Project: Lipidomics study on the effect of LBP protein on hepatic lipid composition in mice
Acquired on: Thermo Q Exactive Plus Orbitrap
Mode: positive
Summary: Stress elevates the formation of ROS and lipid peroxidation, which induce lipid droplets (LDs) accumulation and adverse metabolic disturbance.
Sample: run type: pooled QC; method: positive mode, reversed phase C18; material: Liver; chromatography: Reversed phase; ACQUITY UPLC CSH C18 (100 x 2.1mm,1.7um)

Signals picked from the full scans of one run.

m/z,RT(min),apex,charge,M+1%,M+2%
679.470,10.43,1.1e7,1,64,-
672.556,10.43,7.1e6,1,41,-
311.236,10.43,6.0e6,1,22,-
623.503,10.43,3.7e6,1,38,-
831.654,10.43,1.6e6,-,-,-
595.585,10.43,1.5e6,-,-,-
385.273,10.44,1.0e7,1,28,-
335.257,10.44,2.6e6,-,-,-
293.226,10.44,1.8e6,-,-,-
566.549,10.44,1.1e6,-,-,-
596.524,10.46,1.2e7,1,40,-
643.529,10.46,1.0e7,1,42,11
649.519,10.46,4.0e6,1,57,-
363.289,10.46,2.6e6,-,-,-
1526.114,10.46,1.6e6,-,-,-
601.480,10.46,1.4e6,-,-,-
647.544,10.46,1.2e6,-,-,-
552.534,10.48,1.5e7,1,42,-
534.523,10.48,9.5e6,1,39,-
833.585,10.48,2.5e6,-,-,-
750.555,10.48,2.0e6,-,-,-
539.521,10.48,8.6e5,-,-,-
822.635,10.49,1.2e7,1,60,-
820.582,10.49,3.7e6,1,61,-
818.601,10.49,2.7e6,1,61,-
1357.035,10.49,1.3e6,-,-,-
705.485,10.51,1.5e7,1,45,15
770.603,10.51,5.1e6,1,42,-
804.588,10.51,9.9e5,-,-,-
754.572,10.53,1.4e7,1,46,-
766.610,10.54,9.6e6,1,63,-
816.548,10.54,3.3e6,1,52,-
1576.128,10.54,1.7e6,-,-,-
1580.160,10.54,1.1e6,-,-,-
736.586,10.56,7.6e6,1,50,-
822.595,10.56,7.1e6,1,51,-
1588.126,10.56,4.8e6,1,117,62
888.646,10.56,3.6e6,1,61,25
653.550,10.56,3.5e6,1,42,-
200.150,10.56,3.2e6,-,-,-
1594.176,10.56,2.8e6,1,84,-
1539.117,10.56,2.5e6,-,-,-
676.528,10.56,2.3e6,-,-,-
1562.114,10.56,2.2e6,1,106,-
200.156,10.56,1.7e6,-,-,-
200.401,10.56,1.6e6,-,-,-
587.503,10.56,1.1e6,-,-,-
200.407,10.56,9.1e5,-,-,-
780.586,10.57,7.6e6,1,43,-
1564.124,10.57,4.1e6,1,84,53
1632.190,10.57,2.0e6,-,-,-
1570.174,10.57,1.7e6,1,70,-
1514.115,10.57,1.1e6,-,-,-
810.644,10.57,9.2e5,-,-,-
860.612,10.59,5.6e6,1,55,-
1540.127,10.59,4.4e6,1,70,39
629.550,10.59,2.7e6,1,43,-
209.654,10.59,2.1e6,-,-,-
550.627,10.59,1.4e6,-,-,-
209.660,10.59,1.3e6,-,-,-
1582.171,10.59,1.2e6,-,-,-
209.905,10.59,1.2e6,-,-,-
884.611,10.59,8.8e5,-,-,-
848.652,10.61,4.5e6,1,63,-
597.412,10.61,3.1e6,1,45,-
627.496,10.61,2.1e6,-,-,-
1608.186,10.61,1.5e6,-,-,-
732.553,10.63,8.7e6,1,51,-
620.488,10.63,4.0e6,1,35,-
578.549,10.63,1.3e6,-,-,-
712.234,10.65,5.4e6,1,60,53
716.524,10.65,2.8e6,-,-,-
715.527,10.65,2.8e6,-,-,-
1522.117,10.65,2.7e6,1,79,37
760.640,10.65,2.6e6,-,-,-
738.599,10.65,1.6e6,-,-,-
1546.117,10.65,1.4e6,1,110,74
731.500,10.65,1.1e6,-,-,-
724.526,10.65,1.1e6,-,-,-
1504.108,10.66,6.5e6,1,101,53
774.540,10.66,6.0e6,1,45,-
1534.117,10.66,4.1e6,1,111,69
799.638,10.66,2.6e6,-,-,-
611.540,10.66,2.2e6,-,-,-
1564.145,10.66,2.0e6,-,-,-
747.641,10.66,1.8e6,-,-,-
1520.101,10.66,1.8e6,1,89,-
584.561,10.66,1.8e6,-,-,-
502.292,10.66,1.5e6,-,-,-
612.543,10.66,1.5e6,-,-,-
1454.092,10.66,1.3e6,1,90,-
1511.121,10.66,9.9e5,1,100,-
539.445,10.66,8.8e5,-,-,-
864.643,10.68,1.2e7,1,48,15
804.550,10.68,2.6e6,1,55,-
1530.132,10.68,1.6e6,1,71,-
641.549,10.68,1.6e6,1,43,-
1552.128,10.68,1.2e6,1,81,-
624.572,10.68,1.1e6,-,-,-
1550.112,10.68,9.5e5,-,-,-
301.215,10.70,7.7e6,1,22,-
642.581,10.70,3.8e6,1,53,-
574.482,10.70,1.9e6,-,-,-
600.507,10.72,2.1e6,-,-,-
766.574,10.72,1.3e6,-,-,-
834.637,10.72,1.0e6,1,82,-
764.522,10.74,1.6e7,1,41,-
728.558,10.74,1.2e7,1,48,-
874.783,10.74,7.2e6,1,56,-
876.798,10.74,5.1e6,-,-,-
740.521,10.74,5.1e6,1,36,-
832.581,10.74,4.9e6,-,-,-
648.556,10.74,4.3e6,1,47,-
900.799,10.74,3.6e6,1,52,-
790.534,10.74,3.5e6,-,-,-
898.782,10.74,3.1e6,-,-,-
756.552,10.74,3.0e6,-,-,-
780.548,10.74,2.7e6,1,51,-
878.812,10.74,2.3e6,1,64,-
523.450,10.74,2.2e6,1,44,-
742.535,10.74,2.1e6,-,-,-
541.460,10.74,2.0e6,-,-,-
703.577,10.74,1.7e6,-,-,-
1514.148,10.74,1.7e6,1,96,-
848.766,10.74,1.7e6,-,-,-
1178.759,10.74,1.6e6,1,79,-
717.526,10.74,1.5e6,-,-,-
731.605,10.74,1.5e6,-,-,-
1572.183,10.74,1.1e6,-,-,-
520.508,10.74,8.2e5,-,-,-
691.526,10.76,1.6e7,1,58,12
714.603,10.76,1.0e7,1,46,-
337.273,10.76,8.7e6,1,23,-
707.501,10.76,3.7e6,1,56,-
389.304,10.76,2.9e6,-,-,-
800.555,10.76,1.2e6,-,-,-
669.545,10.78,1.1e7,1,45,13
1470.900,10.78,5.0e6,1,75,38
1525.195,10.78,4.1e6,-,-,-
807.634,10.78,4.0e6,1,48,-
523.507,10.78,1.7e6,-,-,-
1540.155,10.78,1.1e6,-,-,-
762.219,10.78,9.9e5,-,-,-
804.589,10.78,8.8e5,-,-,-
313.273,10.79,1.6e7,1,21,-
617.513,10.79,1.5e7,1,34,6
1550.204,10.79,7.4e6,1,84,44
599.502,10.79,5.1e6,-,-,-
918.685,10.79,5.0e6,1,64,-
850.628,10.79,4.6e6,1,50,-
655.470,10.79,4.0e6,1,50,-
944.700,10.79,2.5e6,1,54,-
705.558,10.79,8.6e5,-,-,-
826.630,10.81,7.6e6,1,66,-
781.621,10.81,7.0e6,1,34,-
361.273,10.81,5.4e6,1,32,-
681.484,10.81,5.1e6,1,46,-
625.518,10.81,3.8e6,1,42,-
1547.247,10.81,3.1e6,1,98,-
742.611,10.81,2.7e6,-,-,-
287.236,10.81,2.2e6,-,-,-
856.641,10.81,2.0e6,-,-,-
269.225,10.81,1.7e6,-,-,-
584.524,10.83,1.3e7,1,49,-
1187.749,10.83,6.8e6,-,-,-
672.556,10.83,4.2e6,1,35,-
589.480,10.83,3.9e6,-,-,-
549.486,10.83,1.7e6,-,-,-
780.590,10.86,5.1e6,1,41,-
826.569,10.86,2.7e6,1,31,-
1542.175,10.86,2.5e6,-,-,-
788.215,10.86,2.1e6,-,-,-
1546.177,10.86,1.7e6,-,-,-
1453.118,10.86,1.2e6,1,109,-
1556.158,10.86,1.2e6,1,134,-
387.288,10.88,2.3e6,-,-,-
1516.162,10.88,1.6e6,-,-,-
791.581,10.88,1.1e6,-,-,-
864.645,10.90,1.5e7,1,48,13
1584.191,10.90,6.3e6,1,84,63
766.575,10.90,4.0e6,1,46,-
692.530,10.90,3.0e6,-,-,-
301.223,10.90,2.5e6,-,-,-
651.535,10.90,1.2e6,-,-,-
820.582,10.91,1.3e7,1,48,-
1188.751,10.91,4.6e6,-,-,-
311.257,10.91,3.9e6,-,-,-
202.919,10.91,3.8e6,-,-,-
1599.279,10.91,3.7e6,1,117,-
970.715,10.91,2.9e6,1,61,-
822.634,10.91,2.0e6,1,60,-
203.170,10.91,2.0e6,-,-,-
655.566,10.91,1.7e6,-,-,-
860.612,10.91,1.7e6,-,-,-
707.502,10.91,1.6e6,1,44,-
1204.775,10.93,1.2e7,1,81,34
202.913,10.93,5.8e6,-,-,-
522.596,10.93,5.0e6,1,35,-
203.164,10.93,3.1e6,-,-,-
734.604,10.93,2.4e6,1,63,-
